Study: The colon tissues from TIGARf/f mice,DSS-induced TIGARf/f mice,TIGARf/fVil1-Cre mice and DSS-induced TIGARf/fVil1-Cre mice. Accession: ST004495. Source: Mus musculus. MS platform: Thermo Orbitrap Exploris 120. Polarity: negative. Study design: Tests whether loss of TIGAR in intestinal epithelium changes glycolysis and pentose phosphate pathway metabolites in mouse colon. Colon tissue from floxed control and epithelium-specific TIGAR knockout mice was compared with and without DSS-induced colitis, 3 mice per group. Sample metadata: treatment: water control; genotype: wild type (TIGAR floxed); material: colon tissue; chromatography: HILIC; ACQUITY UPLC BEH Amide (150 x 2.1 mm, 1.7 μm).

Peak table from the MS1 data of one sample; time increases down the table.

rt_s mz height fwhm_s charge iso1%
351 119.9470 1.6e5 4 - -
352 93.0207 2.0e5 4 - -
352 143.9914 7.2e5 1 - -
353 119.0170 3.4e5 1 - -
354 112.9858 6.0e5 1 - -
354 237.0915 3.4e5 2 1 9
354 118.9926 1.4e5 10 - -
356 120.0316 3.5e5 2 - -
356 119.0170 3.2e5 2 - -
357 360.0709 1.2e5 2 - -
357 141.0110 1.1e5 2 - -
357 232.9247 1.6e5 14 - -
358 119.9470 1.7e5 5 - -
358 120.0316 3.6e5 1 - -
358 181.0290 1.2e5 2 - -
358 143.9915 7.5e5 3 - -
358 93.0207 2.2e5 6 - -
359 154.9474 2.2e5 14 - -
359 89.0246 5.1e5 2 - -
359 72.9931 1.3e5 13 - -
359 143.9914 7.3e5 2 - -
360 139.0514 4.6e5 2 1 7
360 224.0292 1.1e5 2 - -
361 116.9285 1.4e5 4 - -
361 172.9579 2.3e5 14 - -
362 498.3545 5.3e5 1 1 28
362 470.3235 3.5e5 1 - -
362 442.2915 1.9e5 1 - -
362 672.9708 1.6e5 11 - -
362 398.1234 1.2e5 1 - -
362 87.0087 7.4e5 6 - -
362 495.3807 1.5e5 1 - -
362 754.9736 1.5e5 2 - -
362 836.9777 1.3e5 2 - -
362 467.3490 1.2e5 1 - -
362 222.0298 1.1e5 1 - -
362 89.0244 6.3e5 9 - -
362 320.9972 2.7e5 2 - -
362 73.0295 1.8e5 8 - -
362 194.9887 1.3e5 1 - -
362 390.0003 9.7e5 6 - -
362 485.0028 9.3e5 5 - -
362 402.9995 6.7e5 6 - -
362 427.0184 5.5e5 5 - -
362 299.0062 5.3e5 13 - -
362 410.9871 4.7e5 6 - -
362 381.0087 4.1e5 7 - -
362 709.0203 2.9e5 5 - -
362 447.0341 2.8e5 4 - -
362 129.0194 1.8e5 2 - -
362 118.9696 1.5e5 3 - -
363 388.0456 1.8e5 1 - -
363 268.1301 1.3e5 1 - -
363 574.9930 9.1e5 5 - -
363 627.0187 4.1e5 5 - -
363 800.0138 2.4e5 4 - -
363 209.0042 8.5e5 4 - -
363 307.9977 7.4e5 6 - -
363 472.0036 7.4e5 6 - -
363 891.0253 5.6e5 3 2 66
363 986.0119 5.0e5 3 - -
363 1014.0292 4.9e5 3 - -
363 127.9966 3.6e5 3 - -
363 280.9787 3.4e5 6 - -
363 977.0192 3.2e5 4 - -
363 990.0212 3.2e5 1 - -
363 370.0104 2.4e5 2 - -
363 76.2563 2.2e5 3 - -
364 961.5493 8.5e5 3 2 186
364 973.0276 7.5e5 3 - -
364 932.0263 7.0e5 3 2 62
364 1043.5525 6.7e5 2 2 116
364 88.5609 6.3e5 3 - -
364 783.0252 5.8e5 3 - -
364 345.0150 5.7e5 5 - -
364 850.0228 4.6e5 3 - -
364 545.0147 4.4e5 5 - -
364 70.4492 4.3e5 3 - -
364 718.0120 4.0e5 5 - -
364 973.5312 3.7e5 3 - -
364 444.9844 3.5e5 5 - -
364 895.0172 3.5e5 5 - -
364 865.0278 3.0e5 3 - -
364 96.7573 2.8e5 3 - -
364 740.0029 2.8e5 5 - -
364 879.5480 2.7e5 3 - -
364 106.7839 2.6e5 3 - -
364 263.0125 2.5e5 5 - -
364 1002.5507 7.1e5 2 - -
364 822.0069 3.3e5 3 - -
364 93.0207 3.0e5 13 - -
364 949.0214 3.0e5 3 - -
364 82.0037 2.8e5 3 - -
364 838.0435 2.7e5 2 - -
364 552.0633 2.3e5 3 - -
364 534.0170 2.0e5 2 - -
364 780.5037 1.9e5 3 - -
364 509.0217 6.6e5 5 - -
364 813.0148 5.6e5 5 - -
364 173.0567 5.6e5 2 - -
364 920.5481 5.2e5 3 - -
364 636.0095 4.8e5 5 - -
364 196.9942 4.6e5 3 - -
364 79.5607 3.8e5 2 - -
364 944.0069 3.4e5 3 - -
364 1014.5304 3.4e5 3 - -
364 97.6723 3.1e5 3 - -
364 470.0101 2.6e5 3 - -
364 552.0077 2.6e5 3 - -
364 203.0739 2.0e5 2 - -
364 463.0121 6.9e5 5 - -
364 120.0316 5.1e5 10 - -
364 116.9725 4.9e5 7 - -
364 492.9904 4.7e5 5 - -
364 526.9875 3.6e5 5 - -
364 591.0244 3.4e5 5 - -
364 201.0710 2.8e5 2 - -
364 947.0311 2.6e5 3 - -
364 292.0110 2.2e5 4 - -
365 362.9810 4.2e5 5 - -
365 608.9906 3.2e5 5 - -
365 862.0040 2.9e5 4 - -
365 780.0005 2.0e5 2 - -
365 99.0063 3.2e5 5 - -
365 690.9934 2.3e5 5 - -
365 365.0311 2.0e5 2 - -
366 396.2176 2.1e5 111 - -
366 918.9790 1.9e5 2 - -
366 235.9737 6.0e5 7 - -
366 303.0339 1.8e5 2 - -
366 467.3490 1.5e5 3 - -
366 171.0275 1.1e5 3 - -
366 225.9945 8.3e5 6 - -
366 554.0071 7.0e5 5 - -
366 320.9971 2.5e5 4 - -
366 754.9737 1.9e5 5 - -
366 194.9887 1.6e5 3 - -
366 495.3802 1.8e5 3 - -
367 672.9706 1.6e5 9 - -
367 222.0301 1.4e5 4 - -
367 242.1034 1.2e5 3 - -
368 182.0571 2.3e5 2 - -
368 234.9758 2.1e5 20 - -
368 249.1496 1.5e5 4 1 17
368 253.1445 1.1e5 5 - -
368 498.3546 7.2e5 3 1 27
368 470.3233 3.8e5 3 1 23
368 83.0251 2.0e5 12 - -
368 442.2915 1.8e5 3 1 28
368 398.1232 1.4e5 3 - -
368 89.0244 5.1e5 3 - -
368 590.9674 1.2e5 12 - -
368 204.0779 1.1e5 3 - -
368 150.0422 2.1e5 5 - -
369 116.9725 2.3e5 4 - -
370 409.3108 8.9e5 12 - -
370 637.4419 1.4e5 2 2 67
370 187.0976 1.6e5 2 - -
370 116.9285 1.3e5 4 - -
370 119.0170 3.8e5 5 - -
370 410.3142 2.9e5 10 - -
371 524.3578 3.5e5 2 2 70
371 158.9391 2.3e5 23 - -
372 184.0591 1.9e5 2 - -
372 119.9470 1.7e5 6 - -
372 73.0295 1.5e5 9 - -
372 102.0561 5.5e5 2 1 5
372 89.0244 4.4e5 2 - -
373 120.0316 3.5e5 4 - -
374 89.0244 4.1e5 5 - -
374 120.0316 3.6e5 4 - -
374 411.2733 1.5e5 2 2 47
375 119.9470 2.0e5 3 - -
376 116.9286 2.5e5 6 - -
377 119.9470 2.1e5 1 - -
377 143.9915 6.1e5 6 - -
377 232.9247 1.8e5 17 - -
378 119.9470 2.0e5 1 - -
378 118.9926 1.2e5 13 - -
379 89.0244 4.1e5 3 - -
379 120.0316 3.4e5 3 - -
379 93.0207 2.0e5 8 - -
379 241.0830 1.7e5 6 1 13
380 597.3869 7.9e5 2 1 34
380 119.0170 2.9e5 7 - -
380 218.0064 1.7e5 318 - -
380 118.9926 1.3e5 2 - -
381 241.0119 2.1e5 3 1 9
381 120.0316 3.4e5 4 - -
381 116.9286 3.2e5 3 - -
382 143.9914 5.5e5 1 - -
382 116.9725 1.8e5 3 - -
382 695.5075 1.4e5 3 1 41
382 119.9470 2.1e5 4 - -
383 170.0435 5.0e5 3 1 6
383 116.9286 3.2e5 3 - -
383 194.9058 1.6e5 8 - -
384 376.0711 1.2e5 1 - -
384 154.9474 3.2e5 52 - -
385 173.0180 5.7e5 3 - -
385 469.3393 5.6e5 2 1 25
385 146.0823 4.5e5 2 1 6
385 498.3547 1.9e5 5 1 33
385 220.1190 1.8e5 2 - -
385 131.0350 1.2e5 3 - -
385 470.3232 1.2e5 5 - -
385 101.0244 2.6e5 1 - -
385 291.1676 2.5e5 2 1 13
385 299.0876 7.1e5 3 1 13
385 129.0194 4.8e5 1 - -
385 261.1317 4.7e5 1 1 8
385 119.0170 3.3e5 3 - -
385 306.1307 2.7e5 2 1 14
385 75.0088 2.3e5 3 - -
385 698.3042 2.0e5 2 1 28
385 73.0295 1.5e5 7 - -
385 359.0992 1.4e5 2 - -
385 105.0194 1.4e5 3 - -
385 807.3912 1.4e5 2 1 33
385 187.1089 1.2e5 2 - -
386 89.0244 7.1e5 5 1 4
386 241.0918 6.5e5 3 1 8
386 545.2525 3.4e5 2 1 21
386 392.2007 3.0e5 2 1 14
386 163.0248 3.0e5 3 - -
386 676.3221 2.8e5 2 1 26
386 654.3403 2.7e5 1 1 23
386 523.2705 2.6e5 2 - -
386 288.0515 2.6e5 3 - -
386 414.1832 2.1e5 2 1 19
386 72.9931 1.9e5 3 - -
386 785.4096 1.8e5 1 1 30
386 83.0251 1.8e5 12 - -
386 231.0274 1.2e5 3 - -
386 97.0282 1.2e5 2 - -
386 128.0354 1.2e5 3 - -
386 829.3730 1.1e5 2 - -
386 213.0170 6.6e5 3 1 5
386 89.0244 6.5e5 7 - -
386 112.0517 6.4e5 2 1 4
386 452.1388 3.6e5 3 1 15
386 265.1031 2.4e5 3 - -
386 93.0207 2.4e5 32 - -
386 605.1898 2.3e5 3 1 30
386 567.2350 2.1e5 3 1 30
386 583.2034 1.5e5 2 1 19
386 103.0037 1.2e5 4 - -
386 121.0296 1.2e5 26 - -
386 209.1547 1.2e5 5 - -
386 85.0295 8.2e5 2 1 4
386 290.0883 8.0e5 2 1 16
386 589.2165 5.1e5 3 1 22
386 201.1245 4.5e5 2 1 11
386 120.0316 3.6e5 3 - -
386 197.0292 2.4e5 3 - -
386 742.2678 1.7e5 3 1 31
386 758.2413 1.2e5 3 - -
387 365.1162 2.0e5 4 - -
387 518.1683 1.8e5 3 1 18
387 286.1021 1.5e5 2 - -
387 368.0906 1.5e5 3 1 22
387 112.9856 6.2e5 46 - -
387 188.0207 2.4e5 4 - -
387 169.8777 2.0e5 101 - -
387 425.1230 1.7e5 5 1 25
387 447.1196 1.4e5 2 - -
387 119.0170 3.1e5 7 - -
387 398.1232 1.9e5 5 1 15
387 118.9926 1.6e5 8 - -
387 116.9286 2.8e5 1 - -
387 315.0808 1.4e5 3 - -
387 119.9470 1.3e5 1 - -
387 376.0709 1.3e5 2 - -
388 143.9915 4.1e5 2 - -
389 116.9286 3.1e5 5 - -
390 305.0231 3.6e5 23 - -
390 387.0257 2.3e5 22 - -
390 118.9926 1.4e5 3 - -
391 143.9915 4.9e5 3 - -
391 83.0251 1.5e5 8 - -
391 223.0201 2.9e5 24 - -
391 116.9725 1.8e5 9 - -
391 241.0119 1.1e5 3 1 11
391 371.2183 1.7e5 2 1 22
392 112.0517 1.7e5 3 - -
392 118.9926 1.3e5 3 - -
393 89.0244 3.4e5 3 - -
393 74.0247 2.4e5 1 - -
394 198.0496 1.3e5 2 - -
394 116.0466 1.2e5 2 - -
394 228.0627 1.2e5 2 - -
395 116.9286 3.2e5 5 - -
395 119.0170 2.9e5 4 - -
396 112.0517 1.6e5 3 - -
396 118.9926 1.3e5 4 - -
397 89.0244 3.4e5 8 - -
398 299.0062 1.9e5 24 - -
398 112.0517 1.6e5 4 - -
398 143.9915 4.8e5 1 - -
398 119.0170 2.8e5 1 - -
398 174.0408 4.4e5 2 1 6
400 119.0170 2.9e5 3 - -
400 73.0295 1.1e5 6 - -
400 143.9915 5.1e5 4 - -
401 83.0251 1.5e5 8 - -
402 116.9286 3.0e5 3 - -
402 74.0248 8.8e5 7 1 3
402 156.0278 1.9e5 6 - -
402 112.0516 1.5e5 1 - -
403 118.9926 1.2e5 3 - -
403 194.9059 1.8e5 24 - -
403 102.0561 1.7e5 3 - -
404 119.9470 2.3e5 21 - -
404 116.9725 1.6e5 3 - -
404 89.0244 3.3e5 5 - -
404 116.9286 3.0e5 4 - -
405 162.9399 1.3e5 22 - -
405 143.9915 4.8e5 3 - -
405 119.0170 2.9e5 5 - -
406 112.0517 1.6e5 3 - -
406 161.0456 1.7e5 4 1 9
406 118.9926 1.3e5 4 - -
407 112.0517 1.5e5 4 - -
407 143.9915 4.5e5 2 1 3
407 83.0251 1.6e5 4 - -
408 165.0193 6.3e5 3 1 10
408 121.0296 3.8e5 3 1 7
408 119.0170 2.9e5 1 - -
408 73.0295 1.3e5 8 - -
408 118.9926 1.2e5 2 - -
409 228.0643 9.3e5 4 1 7
409 210.0537 6.3e5 4 1 6
409 546.2530 2.0e5 2 1 28
410 134.8947 1.8e5 23 - -
410 354.1302 1.4e5 6 - -
411 89.0244 4.4e5 3 - -
411 84.0455 1.6e5 3 - -
411 498.3547 1.6e5 5 - -
411 562.1262 1.2e5 2 - -
411 480.1229 2.5e5 4 1 20
411 74.0248 3.0e5 3 - -
411 73.0295 2.9e5 5 - -
411 118.0511 2.7e5 3 - -
411 78.9593 2.0e5 3 - -
411 671.1965 1.9e5 2 - -
411 203.0287 1.7e5 2 - -
411 994.3274 1.2e5 2 1 34
411 197.0221 1.1e5 3 - -
412 655.2228 8.6e5 2 1 25
412 302.1011 7.1e5 5 1 9
412 912.3252 4.3e5 2 1 31
412 156.9909 2.9e5 38 - -
412 152.9959 2.8e5 3 - -
412 168.0431 2.5e5 2 - -
412 103.0037 1.8e5 4 - -
412 112.0517 1.8e5 13 - -
412 428.1089 1.7e5 2 - -
412 88.0404 1.6e5 4 - -
412 203.1037 1.5e5 2 - -
412 163.0249 1.5e5 3 - -
412 595.2015 1.5e5 3 - -
412 84.9907 1.3e5 45 - -
412 249.1497 1.1e5 3 - -
412 171.0064 4.1e5 3 - -
412 292.0724 3.5e5 3 - -
412 257.0431 3.2e5 2 - -
412 737.2259 3.1e5 3 1 24
412 833.2972 2.1e5 2 1 26
412 576.1941 1.9e5 2 - -
412 243.0772 1.9e5 2 - -
412 414.0932 1.8e5 3 - -
412 832.2985 1.6e5 1 - -
412 549.1750 1.5e5 2 - -
412 78.9578 1.5e5 2 - -
412 72.9931 1.4e5 3 - -
412 852.3031 1.2e5 2 1 35
412 85.0044 8.0e5 2 - -
412 128.0354 4.0e5 2 - -
412 117.0193 3.6e5 4 - -
412 173.0932 3.4e5 2 - -
412 167.8776 2.4e5 134 - -
412 109.0408 2.2e5 2 - -
412 214.0487 2.1e5 2 - -
412 197.0332 1.8e5 2 - -
412 258.0707 1.3e5 2 - -
412 658.1972 1.1e5 3 - -
412 402.1642 8.7e5 2 1 14
412 145.0983 8.3e5 2 1 7
412 202.0788 7.6e5 3 1 14
412 313.1131 7.5e5 2 1 12
412 355.1593 4.5e5 2 1 16
412 120.0316 3.7e5 20 - -
412 167.0437 1.7e5 3 - -
412 444.2115 1.6e5 2 - -
412 253.0094 1.5e5 4 - -
412 659.2675 1.4e5 2 - -
413 203.0871 1.9e5 3 - -
413 119.0171 3.6e5 5 - -
413 269.1120 1.3e5 3 - -
413 227.0650 5.1e5 6 1 7
